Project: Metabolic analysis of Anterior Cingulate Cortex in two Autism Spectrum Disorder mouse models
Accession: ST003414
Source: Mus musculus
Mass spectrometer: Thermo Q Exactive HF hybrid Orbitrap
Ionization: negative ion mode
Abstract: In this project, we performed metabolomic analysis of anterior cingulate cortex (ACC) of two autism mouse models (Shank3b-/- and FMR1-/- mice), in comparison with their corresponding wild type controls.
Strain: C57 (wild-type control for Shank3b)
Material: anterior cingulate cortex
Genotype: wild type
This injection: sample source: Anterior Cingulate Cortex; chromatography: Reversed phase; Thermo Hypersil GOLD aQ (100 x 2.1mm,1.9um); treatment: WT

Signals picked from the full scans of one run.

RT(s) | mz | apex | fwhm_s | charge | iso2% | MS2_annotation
840 | 453.1269 | 2.7e6 | 5 | 1 | - |
840 | 375.0948 | 1.3e6 | 5 | 1 | - |
841 | 269.2130 | 1.6e7 | 4 | 1 | 1 |
841 | 323.1717 | 1.3e6 | 19 | 1 | - |
842 | 275.2022 | 2.9e6 | 6 | 1 | - |
843 | 295.2286 | 5.9e6 | 6 | 1 | - |
844 | 397.2273 | 2.0e7 | 5 | 1 | 3 |
844 | 497.1540 | 2.0e6 | 5 | 1 | 23 |
845 | 271.2286 | 9.2e6 | 4 | 1 | - |
846 | 441.2539 | 1.1e7 | 4 | 1 | 4 |
846 | 319.1956 | 1.4e6 | 5 | - | - |
847 | 251.2022 | 3.2e6 | 5 | 1 | - |
848 | 485.2803 | 6.5e6 | 4 | 1 | - |
849 | 529.3064 | 3.2e6 | 5 | 1 | - | C24H49O10S-
851 | 385.3079 | 4.8e6 | 6 | 1 | 4 |
851 | 573.3328 | 1.9e6 | 5 | 1 | - |
852 | 299.2022 | 1.3e6 | 5 | - | - |
853 | 325.1848 | 1.4e8 | 6 | 1 | 4 |
853 | 425.1107 | 1.8e7 | 6 | 1 | 5 |
853 | 239.2022 | 1.1e7 | 6 | 1 | - |
853 | 840.5787 | 2.8e6 | 52 | 1 | 17 |
853 | 223.0289 | 1.6e6 | 6 | - | - |
853 | 531.2744 | 1.3e6 | 4 | 1 | - |
854 | 293.1799 | 6.1e7 | 5 | 1 | 4 | C14H29O4S-
854 | 295.2285 | 1.4e7 | 5 | 1 | 2 |
854 | 393.1053 | 6.5e6 | 5 | 1 | - |
856 | 297.2442 | 9.2e6 | 6 | 1 | 2 |
856 | 341.1798 | 1.9e6 | 6 | 1 | - |
857 | 568.2691 | 4.9e7 | 5 | 1 | 6 |
857 | 271.2285 | 1.8e7 | 5 | 1 | - |
857 | 619.2905 | 1.7e7 | 5 | 1 | 7 |
857 | 410.2381 | 1.4e7 | 5 | 1 | 3 |
857 | 685.2098 | 2.3e6 | 5 | 1 | 13 |
857 | 510.1634 | 2.0e6 | 4 | 1 | - |
857 | 684.2110 | 1.4e6 | 5 | - | - |
857 | 555.2741 | 5.2e6 | 4 | 1 | 7 |
857 | 345.2112 | 1.3e6 | 4 | 1 | - |
858 | 227.2021 | 2.0e8 | 5 | 1 | 1 |
858 | 549.4026 | 3.5e6 | 5 | 1 | 9 |
858 | 325.2177 | 2.7e6 | 5 | 1 | - |
858 | 544.2693 | 1.3e6 | 6 | 1 | - |
859 | 301.2180 | 1.2e7 | 5 | 1 | - | C20H29O2-
859 | 411.3239 | 3.3e6 | 6 | 1 | - | C23H43N2O4-
859 | 531.2743 | 2.2e6 | 5 | 1 | - |
860 | 277.2180 | 3.0e7 | 5 | 1 | 2 |
860 | 219.1760 | 1.1e7 | 7 | 1 | 1 |
864 | 265.2178 | 1.6e6 | 6 | 1 | - |
865 | 343.1410 | 1.7e6 | 37 | 1 | - |
865 | 552.3320 | 1.6e6 | 7 | 1 | - |
866 | 297.2441 | 2.2e7 | 6 | 1 | 2 | C18H33O3-
867 | 524.2791 | 8.3e7 | 6 | 1 | 5 |
867 | 337.2061 | 3.0e7 | 4 | 1 | - |
867 | 399.1704 | 7.1e6 | 13 | 1 | 11 |
867 | 437.1316 | 2.9e6 | 5 | 1 | - |
867 | 299.2597 | 2.2e6 | 5 | 1 | - |
868 | 253.2178 | 2.4e8 | 6 | 1 | 1 |
868 | 339.2005 | 1.3e8 | 5 | 1 | 4 |
868 | 439.1262 | 1.6e7 | 6 | 1 | 5 |
868 | 575.4181 | 4.5e6 | 6 | 1 | 13 |
868 | 459.1920 | 3.4e6 | 13 | 1 | 11 |
868 | 864.4884 | 1.1e6 | 5 | 1 | - |
869 | 500.2794 | 3.7e7 | 6 | 1 | 5 |
869 | 307.2286 | 8.9e6 | 5 | 1 | - |
869 | 362.2377 | 2.0e6 | 5 | 1 | - |
869 | 571.2901 | 1.5e7 | 5 | 1 | 6 |
869 | 626.3480 | 8.6e6 | 5 | 1 | 8 |
869 | 355.1953 | 1.6e6 | 5 | - | - | C19H31O4S-
871 | 602.3478 | 9.4e6 | 5 | 1 | 8 |
871 | 271.2284 | 2.0e6 | 14 | - | - | C16H31O3-
871 | 325.1836 | 1.3e6 | 4 | - | - |
871 | 476.2793 | 1.1e6 | 5 | - | - | LPE 18:2, C23H44NO7P [M-H]-
872 | 327.2331 | 1.5e9 | 4 | 1 | 3 | C22H31O2-
872 | 649.4343 | 3.3e7 | 4 | 1 | 17 |
872 | 381.2322 | 1.7e7 | 4 | 1 | - |
872 | 283.2437 | 1.5e7 | 4 | 1 | - |
872 | 655.4750 | 1.1e7 | 4 | 1 | 11 |
872 | 433.2581 | 9.6e6 | 5 | 1 | - |
872 | 432.2621 | 4.7e6 | 5 | - | - |
872 | 409.2363 | 4.5e6 | 5 | 1 | - |
872 | 663.4500 | 4.4e6 | 4 | 1 | - |
872 | 427.1591 | 3.7e6 | 5 | 1 | - |
872 | 693.4419 | 3.4e6 | 4 | 1 | - |
872 | 677.4573 | 2.5e6 | 4 | 1 | - |
872 | 483.2739 | 2.5e6 | 4 | - | - |
872 | 870.5678 | 2.3e6 | 4 | 1 | - |
872 | 522.2846 | 1.9e6 | 4 | - | - |
872 | 504.1953 | 1.5e6 | 4 | - | - |
872 | 503.1958 | 1.4e6 | 5 | - | - |
872 | 552.2945 | 1.2e6 | 4 | - | - |
872 | 229.1966 | 1.2e6 | 4 | - | - |
872 | 329.0344 | 1.2e6 | 4 | - | - |
873 | 509.2897 | 2.0e6 | 4 | 1 | - |
873 | 772.5308 | 1.3e6 | 21 | 1 | - | C45H76NO7P [M-H]-
874 | 631.4748 | 5.6e6 | 3 | 1 | - |
874 | 653.4579 | 2.3e6 | 3 | 1 | - |
874 | 722.5145 | 1.8e6 | 15 | 1 | - | C41H74NO7P [M-H]-
874 | 473.2075 | 1.2e6 | 18 | - | - |
875 | 241.2178 | 4.9e7 | 4 | 1 | 1 |
875 | 485.2837 | 2.1e7 | 4 | 1 | 6 |
875 | 297.2443 | 5.9e6 | 4 | 1 | - | C18H33O3-
